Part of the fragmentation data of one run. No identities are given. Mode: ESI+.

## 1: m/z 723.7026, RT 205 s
120.042 38
205.094 50
212.113 32
269.085 20
323.158 46
380.164 39
430.221 35
485.236 20
526.266 20
527.281 100
528.284 21
673.348 28
674.355 24
683.352 20

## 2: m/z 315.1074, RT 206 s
70.014 4
84.033 6
98.931 18
104.991 26
110.029 7
116.945 17
129.063 7
134.959 15
149.025 100
150.030 13
152.972 9
156.044 5
194.973 21
212.985 5

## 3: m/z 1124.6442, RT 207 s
342.169 8
344.168 11
455.261 15
472.235 9
583.322 45
584.321 14
653.403 6
682.397 7
781.467 58
782.468 26
926.505 100
927.507 53
928.516 14
1124.643 46

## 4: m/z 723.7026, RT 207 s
120.041 37
205.092 38
226.095 25
295.157 23
323.159 37
324.159 18
380.156 18
397.157 23
430.220 25
485.234 25
527.280 100
528.283 22
673.340 33
682.356 36

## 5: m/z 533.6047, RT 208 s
70.016 15
84.033 20
110.031 16
116.030 100
129.066 31
136.039 20
169.102 24
217.113 18
226.132 25
227.080 35
266.140 19
274.137 16
326.153 25
420.210 14

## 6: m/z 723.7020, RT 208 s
70.013 26
120.042 40
205.093 64
212.113 21
226.098 33
269.088 36
323.157 47
380.162 25
430.221 40
485.236 31
527.280 100
528.277 26
632.819 19
633.316 26

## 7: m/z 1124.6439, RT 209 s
173.063 9
229.131 21
440.256 7
455.260 21
472.238 17
583.322 36
584.325 17
682.402 9
781.461 63
782.471 26
926.503 100
927.512 50
928.518 18
1124.648 49

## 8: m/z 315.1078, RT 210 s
98.932 15
104.991 30
110.029 7
116.947 6
120.040 6
129.066 5
134.963 7
149.025 100
150.031 7
152.973 7
176.957 9
194.973 14
212.985 10
233.049 5

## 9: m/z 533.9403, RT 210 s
70.014 33
110.030 70
116.030 100
117.034 20
129.065 31
136.039 31
169.100 15
197.100 17
226.132 36
227.080 45
266.142 18
326.157 17
371.679 23
526.240 16

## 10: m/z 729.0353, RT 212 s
70.013 13
116.030 18
187.115 100
188.121 10
205.094 10
215.114 40
217.058 9
226.095 12
323.161 11
326.197 9
337.094 16
428.202 9
527.274 17
624.330 10

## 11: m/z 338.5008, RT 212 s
70.014 23
84.034 18
110.029 100
120.042 11
129.064 30
130.048 17
139.087 10
147.078 32
155.059 10
217.110 21
226.131 13
240.110 12
244.144 79
266.141 16

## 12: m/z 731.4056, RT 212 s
86.048 10
116.031 20
120.042 10
183.122 10
187.116 100
215.115 37
226.095 14
323.158 14
326.191 15
430.219 11
431.208 17
510.257 11
527.277 31
528.274 11

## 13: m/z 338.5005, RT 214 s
70.013 23
84.034 25
110.029 100
120.042 14
129.064 31
130.049 19
147.078 38
217.109 17
226.106 12
244.145 66
248.128 9
266.143 17
274.134 9
313.173 11

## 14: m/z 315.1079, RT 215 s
98.931 14
104.991 32
110.030 23
116.945 15
129.066 7
134.961 11
149.026 100
150.029 15
152.974 13
156.041 8
176.960 11
194.972 28
212.987 13
292.967 8

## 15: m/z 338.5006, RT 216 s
70.014 21
84.033 18
110.029 100
120.042 15
129.064 31
130.049 19
147.078 38
155.058 13
217.108 19
226.104 11
240.107 11
244.145 74
266.143 12
313.172 13

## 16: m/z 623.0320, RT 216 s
289.927 5
331.939 5
351.947 4
393.960 13
413.968 9
415.965 9
455.983 11
475.988 14
477.983 24
540.003 70
541.005 8
558.014 22
623.033 100

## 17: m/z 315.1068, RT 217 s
84.033 6
98.931 12
104.991 44
105.993 5
110.030 10
116.947 14
123.043 4
134.962 7
149.025 100
150.028 8
152.973 4
176.958 8
194.972 13
212.985 9

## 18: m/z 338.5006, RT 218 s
70.014 25
84.033 19
110.030 100
120.042 12
129.064 33
130.049 17
147.079 30
155.058 9
184.080 10
217.109 12
226.106 10
226.131 11
244.144 69
266.143 14

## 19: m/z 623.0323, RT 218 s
331.942 9
351.948 5
393.961 17
395.961 5
413.971 10
415.964 11
455.981 12
457.977 6
475.988 20
477.983 31
540.003 88
541.005 10
558.015 30
623.032 100

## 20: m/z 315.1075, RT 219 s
98.931 15
104.991 38
110.029 8
116.945 14
134.960 7
149.026 100
150.030 9
176.959 8
194.973 24
212.985 14
215.962 6
253.112 3
274.954 4
292.969 10

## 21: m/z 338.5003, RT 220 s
70.014 33
84.033 21
110.029 100
120.041 15
129.065 26
130.047 18
147.078 33
155.059 10
217.109 20
226.132 13
244.144 75
245.147 11
266.143 15
313.172 11

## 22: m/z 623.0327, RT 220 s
289.925 5
331.941 8
351.948 5
393.961 13
413.966 11
415.965 10
455.981 13
457.977 6
475.988 16
477.983 31
540.003 84
541.006 10
558.014 29
623.032 100

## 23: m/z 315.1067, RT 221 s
84.033 3
98.932 8
104.991 21
110.030 12
116.946 10
134.959 3
149.025 100
150.029 8
152.971 6
156.044 3
176.960 4
194.972 14
212.989 5

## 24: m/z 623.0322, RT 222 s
289.926 7
331.941 8
351.947 6
393.962 15
413.966 11
415.964 11
455.983 13
457.975 6
475.989 20
477.983 30
540.003 79
541.006 7
558.016 28
623.032 100

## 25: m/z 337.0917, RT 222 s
70.014 19
83.012 7
84.033 19
110.029 100
120.041 11
129.064 18
130.048 10
147.079 24
217.110 9
226.131 8
240.110 7
244.145 35
266.142 11
337.090 8

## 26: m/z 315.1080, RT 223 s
84.033 4
98.931 13
104.991 39
110.030 6
116.946 9
123.054 9
134.959 8
136.041 4
149.026 100
150.029 7
152.973 5
194.972 17
212.985 8
292.970 8

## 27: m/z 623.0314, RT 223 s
331.938 9
351.950 7
393.961 18
413.967 12
415.963 11
455.981 18
457.976 5
475.986 18
477.984 31
540.004 91
541.008 10
558.014 33
559.018 5
623.032 100

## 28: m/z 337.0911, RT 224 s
70.014 28
84.034 24
110.029 100
120.041 15
129.065 28
130.048 16
147.079 21
155.059 9
215.961 9
217.108 14
244.144 28
248.130 9
249.115 8
266.140 11

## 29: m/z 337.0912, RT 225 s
70.014 15
84.033 19
110.030 100
120.041 16
129.065 20
130.049 14
139.089 7
147.079 24
215.961 8
217.110 14
244.144 38
248.130 10
266.141 9
337.093 9

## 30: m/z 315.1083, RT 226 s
98.932 20
104.991 44
110.028 8
116.946 7
120.041 7
134.958 5
149.025 100
150.030 11
152.974 9
176.957 11
194.971 17
212.986 9
274.956 4
292.968 4

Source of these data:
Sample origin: Paenibacillus peoriae
Mass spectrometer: impact HD
Preparation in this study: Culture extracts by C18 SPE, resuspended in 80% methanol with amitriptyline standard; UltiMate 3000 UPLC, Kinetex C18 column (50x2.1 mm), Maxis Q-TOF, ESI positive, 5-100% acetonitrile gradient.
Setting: growth temperature 28 C
Extract: water
Strain: DSM 8320
Medium: DSMZ medium 1
Project: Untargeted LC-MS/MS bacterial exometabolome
